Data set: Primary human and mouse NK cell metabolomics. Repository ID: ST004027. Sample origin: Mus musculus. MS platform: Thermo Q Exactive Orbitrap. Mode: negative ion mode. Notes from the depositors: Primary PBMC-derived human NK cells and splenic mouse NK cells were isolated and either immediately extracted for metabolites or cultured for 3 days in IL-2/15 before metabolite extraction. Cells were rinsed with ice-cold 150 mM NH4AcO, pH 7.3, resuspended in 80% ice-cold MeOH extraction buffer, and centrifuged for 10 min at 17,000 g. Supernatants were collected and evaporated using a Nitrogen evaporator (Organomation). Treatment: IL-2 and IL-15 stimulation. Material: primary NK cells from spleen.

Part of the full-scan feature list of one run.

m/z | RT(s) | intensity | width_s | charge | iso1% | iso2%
143.107 | 740 | 2.5e5 | 30 | - | - | -
166.054 | 745 | 1.2e6 | 12 | - | - | -
143.034 | 745 | 4.3e4 | 43 | - | - | -
100.985 | 753 | 2.5e5 | 70 | - | - | -
79.003 | 753 | 1.6e5 | 20 | - | - | -
191.019 | 753 | 4.3e4 | 135 | - | - | -
79.003 | 773 | 1.7e5 | 13 | - | - | -
142.995 | 778 | 9.5e5 | 118 | - | - | -
173.104 | 778 | 2.9e5 | 22 | 1 | 6 | -
165.019 | 782 | 1.2e6 | 23 | - | - | -
79.003 | 782 | 1.7e5 | 57 | - | - | -
141.003 | 782 | 4.1e4 | 358 | - | - | -
182.955 | 788 | 3.7e4 | 65 | - | - | -
101.060 | 790 | 2.6e6 | 45 | - | - | -
89.023 | 790 | 5.3e5 | 128 | - | - | -
87.044 | 790 | 3.9e5 | 68 | - | - | -
143.107 | 790 | 2.8e5 | 25 | - | - | -
91.021 | 790 | 2.4e5 | 402 | - | - | -
115.076 | 790 | 1.7e5 | 214 | - | - | -
143.034 | 790 | 4.3e4 | 17 | - | - | -
198.954 | 792 | 3.8e4 | 145 | - | - | -
166.054 | 795 | 1.2e6 | 45 | - | - | -
166.054 | 803 | 1.2e6 | 27 | - | - | -
165.019 | 808 | 1.4e6 | 40 | - | - | -
100.985 | 808 | 2.8e5 | 95 | - | - | -
143.034 | 810 | 4.0e4 | 22 | - | - | -
143.107 | 813 | 2.4e5 | 15 | - | - | -
194.905 | 818 | 1.1e5 | 107 | - | - | -
84.008 | 825 | 5.9e5 | 82 | - | - | -
89.023 | 830 | 4.5e5 | 20 | - | - | -
143.107 | 830 | 2.4e5 | 32 | - | - | -
143.034 | 835 | 4.0e4 | 10 | - | - | -
99.005 | 838 | 2.7e6 | 17 | - | - | -
166.054 | 838 | 1.1e6 | 55 | - | - | -
101.060 | 840 | 2.1e6 | 40 | - | - | -
235.953 | 842 | 1.0e5 | 222 | - | - | -
116.928 | 848 | 5.8e4 | 150 | - | - | -
79.003 | 850 | 1.7e5 | 20 | - | - | -
101.060 | 857 | 2.0e6 | 17 | - | - | -
99.005 | 865 | 2.8e6 | 45 | - | - | -
87.044 | 872 | 3.0e5 | 23 | - | - | -
94.980 | 875 | 1.7e6 | 15 | - | - | -
79.003 | 878 | 1.7e5 | 42 | - | - | -
89.023 | 880 | 4.5e5 | 62 | - | - | -
87.044 | 880 | 3.5e5 | 35 | - | - | -
143.107 | 880 | 2.3e5 | 28 | - | - | -
165.019 | 885 | 1.2e6 | 109 | - | - | -
406.903 | 897 | 4.0e4 | 189 | - | - | -
101.060 | 900 | 2.0e6 | 60 | - | - | -
166.054 | 900 | 1.1e6 | 22 | - | - | -
89.023 | 900 | 4.6e5 | 12 | - | - | -
143.107 | 903 | 2.5e5 | 28 | - | - | -
79.003 | 903 | 1.5e5 | 10 | - | - | -
89.023 | 917 | 4.6e5 | 30 | - | - | -
94.980 | 929 | 1.7e6 | 17 | - | - | -
79.003 | 929 | 1.6e5 | 112 | - | - | -
87.044 | 942 | 3.3e5 | 89 | - | - | -
136.942 | 945 | 4.4e4 | 156 | - | - | -
94.980 | 954 | 1.7e6 | 47 | - | - | -
99.005 | 957 | 2.7e6 | 45 | - | - | -
101.060 | 957 | 2.0e6 | 30 | - | - | -
142.995 | 976 | 8.9e5 | 183 | - | - | -
272.922 | 984 | 7.7e4 | 30 | - | - | -
94.992 | 986 | 1.6e5 | 126 | - | - | -
73.028 | 986 | 1.1e5 | 132 | - | - | -
250.940 | 989 | 5.2e4 | 30 | - | - | -
440.887 | 989 | 4.8e4 | 25 | - | - | -
228.958 | 991 | 6.7e4 | 30 | - | - | -
206.950 | 991 | 6.5e4 | 33 | - | - | -
334.896 | 991 | 5.5e4 | 28 | - | - | -
124.001 | 991 | 4.3e4 | 30 | - | - | -
250.037 | 991 | 4.0e4 | 70 | - | - | -
89.023 | 994 | 4.6e5 | 62 | - | - | -
184.967 | 994 | 3.9e5 | 30 | 1 | 3 | 2
166.957 | 994 | 3.0e5 | 30 | - | - | -
80.011 | 994 | 1.5e5 | 35 | - | - | -
294.904 | 994 | 7.0e4 | 30 | - | - | -
400.868 | 994 | 6.7e4 | 25 | - | - | -
356.904 | 994 | 5.8e4 | 30 | - | - | -
144.975 | 996 | 1.7e6 | 35 | 1 | 2 | 1
143.107 | 996 | 2.6e5 | 65 | - | - | -
162.959 | 996 | 1.9e5 | 30 | - | - | -
188.939 | 996 | 1.7e5 | 30 | - | - | -
228.932 | 996 | 1.4e5 | 30 | - | - | -
122.967 | 996 | 1.0e5 | 30 | - | - | -
140.977 | 996 | 4.1e4 | 30 | - | - | -
116.959 | 999 | 3.2e5 | 15 | - | - | -
143.032 | 999 | 3.9e4 | 35 | - | - | -
100.985 | 1002 | 2.8e6 | 40 | - | - | -
99.005 | 1002 | 2.7e6 | 79 | - | - | -
204.913 | 1004 | 1.2e5 | 25 | - | - | -
244.906 | 1004 | 5.5e4 | 21 | - | - | -
138.941 | 1004 | 5.1e4 | 35 | - | - | -
310.878 | 1004 | 3.7e4 | 21 | - | - | -
182.931 | 1007 | 1.3e5 | 42 | - | - | -
200.942 | 1007 | 7.0e4 | 47 | - | - | -
244.932 | 1007 | 4.1e4 | 42 | - | - | -
101.060 | 1012 | 2.0e6 | 12 | - | - | -
89.023 | 1014 | 4.6e5 | 22 | - | - | -
95.985 | 1021 | 1.7e5 | 25 | - | - | -
160.949 | 1024 | 1.3e6 | 34 | 1 | 2 | 6
139.975 | 1024 | 4.8e5 | 32 | - | - | -
94.992 | 1024 | 2.2e5 | 35 | - | - | -
220.887 | 1024 | 9.8e4 | 32 | - | - | -
198.905 | 1024 | 6.3e4 | 29 | - | - | -
260.906 | 1024 | 5.6e4 | 27 | - | - | -
141.973 | 1024 | 4.3e4 | 27 | - | - | -
236.861 | 1024 | 4.0e4 | 27 | - | - | -
116.959 | 1026 | 1.0e6 | 29 | 1 | 1 | 6
72.969 | 1026 | 4.4e4 | 29 | - | - | -
94.992 | 1038 | 2.4e5 | 14 | - | - | -
94.980 | 1041 | 1.7e6 | 30 | - | - | -
84.008 | 1046 | 4.7e5 | 20 | - | - | -
143.107 | 1054 | 2.3e5 | 30 | - | - | -
101.060 | 1056 | 2.0e6 | 48 | - | - | -
94.980 | 1076 | 1.7e6 | 17 | - | - | -
79.003 | 1076 | 1.6e5 | 20 | - | - | -
94.980 | 1086 | 1.6e6 | 18 | - | - | -
166.054 | 1094 | 1.0e6 | 120 | - | - | -
143.107 | 1094 | 2.5e5 | 48 | - | - | -
141.003 | 1094 | 3.8e4 | 58 | - | - | -
99.005 | 1101 | 2.6e6 | 33 | - | - | -
89.023 | 1111 | 4.6e5 | 50 | - | - | -
101.060 | 1116 | 2.1e6 | 83 | - | - | -
94.980 | 1119 | 1.7e6 | 25 | - | - | -
166.054 | 1119 | 1.0e6 | 30 | - | - | -
143.107 | 1119 | 2.3e5 | 20 | - | - | -
235.953 | 1134 | 4.3e4 | 203 | - | - | -
156.908 | 1136 | 4.5e4 | 53 | - | - | -
73.028 | 1149 | 1.2e5 | 170 | - | - | -
89.023 | 1154 | 4.4e5 | 56 | - | - | -
166.054 | 1159 | 1.1e6 | 25 | - | - | -
94.980 | 1164 | 1.6e6 | 28 | - | - | -
87.044 | 1172 | 3.8e5 | 193 | - | - | -
166.054 | 1179 | 1.1e6 | 21 | - | - | -
166.054 | 1192 | 1.0e6 | 12 | - | - | -
94.992 | 1192 | 5.3e5 | 154 | - | - | -
89.023 | 1197 | 4.4e5 | 15 | - | - | -
166.054 | 1202 | 1.1e6 | 13 | - | - | -
122.993 | 1202 | 1.0e6 | 143 | - | - | -
94.980 | 1204 | 1.6e6 | 10 | - | - | -
79.003 | 1204 | 1.5e5 | 183 | - | - | -
101.060 | 1212 | 2.3e6 | 45 | - | - | -
89.023 | 1212 | 5.4e5 | 109 | - | - | -
91.021 | 1212 | 2.3e5 | 253 | - | - | -
143.107 | 1214 | 2.7e5 | 35 | - | - | -
101.060 | 1224 | 2.1e6 | 17 | - | - | -
94.980 | 1224 | 1.6e6 | 25 | - | - | -
166.054 | 1224 | 1.1e6 | 20 | - | - | -
87.044 | 1224 | 4.1e5 | 138 | - | - | -
94.992 | 1227 | 6.1e5 | 37 | - | - | -
328.925 | 1227 | 7.7e4 | 282 | - | - | -
143.034 | 1227 | 4.0e4 | 122 | - | - | -
172.970 | 1229 | 2.5e5 | 320 | - | - | -
115.076 | 1232 | 2.3e5 | 272 | - | - | -
406.902 | 1232 | 8.7e4 | 326 | - | - | -
139.006 | 1237 | 4.6e4 | 308 | - | - | -
94.992 | 1244 | 6.3e5 | 27 | - | - | -
166.054 | 1246 | 1.1e6 | 12 | - | - | -
101.060 | 1251 | 1.9e6 | 52 | - | - | -
94.980 | 1256 | 1.4e6 | 17 | - | - | -
250.948 | 1256 | 9.9e4 | 278 | - | - | -
166.054 | 1271 | 1.1e6 | 15 | - | - | -
79.003 | 1276 | 1.4e5 | 20 | - | - | -
99.005 | 1281 | 2.2e6 | 28 | - | - | -
166.054 | 1298 | 1.1e6 | 24 | - | - | -
143.107 | 1298 | 2.7e5 | 24 | - | - | -
134.960 | 1298 | 4.6e4 | 397 | - | - | -
99.005 | 1311 | 2.1e6 | 13 | - | - | -
79.003 | 1311 | 1.5e5 | 32 | - | - | -
101.060 | 1318 | 1.8e6 | 15 | - | - | -
115.076 | 1318 | 2.4e5 | 110 | - | - | -
143.107 | 1320 | 2.8e5 | 27 | - | - | -
99.005 | 1323 | 2.2e6 | 39 | - | - | -
166.054 | 1323 | 1.1e6 | 20 | - | - | -
94.992 | 1323 | 6.3e5 | 74 | - | - | -
90.970 | 1323 | 7.2e4 | 696 | - | - | -
120.971 | 1325 | 1.6e5 | 303 | - | - | -
154.959 | 1330 | 8.9e4 | 311 | - | - | -
94.992 | 1332 | 6.2e5 | 10 | - | - | -
94.980 | 1342 | 1.4e6 | 34 | - | - | -
122.993 | 1344 | 8.8e5 | 31 | - | - | -
87.044 | 1344 | 3.6e5 | 9 | - | - | -
138.982 | 1344 | 1.3e5 | 290 | - | - | -
94.992 | 1352 | 6.0e5 | 25 | - | - | -
99.005 | 1357 | 1.9e6 | 15 | - | - | -
94.980 | 1357 | 1.4e6 | 35 | - | - | -
99.005 | 1381 | 1.9e6 | 15 | - | - | -
166.054 | 1391 | 1.5e6 | 24 | - | - | -
99.005 | 1393 | 2.7e6 | 17 | - | - | -
122.993 | 1393 | 1.2e6 | 107 | - | - | -
311.169 | 1393 | 3.6e5 | 19 | 1 | 21 | 6
325.185 | 1393 | 3.0e5 | 19 | 1 | 19 | -
297.153 | 1393 | 1.5e5 | 17 | 1 | 23 | -
101.060 | 1395 | 2.6e6 | 43 | - | - | -
235.953 | 1395 | 5.6e4 | 43 | - | - | -
339.200 | 1395 | 5.1e4 | 17 | - | - | -
160.076 | 1398 | 1.0e5 | 12 | - | - | -
227.990 | 1398 | 7.9e4 | 12 | - | - | -
189.131 | 1398 | 6.6e4 | 16 | - | - | -
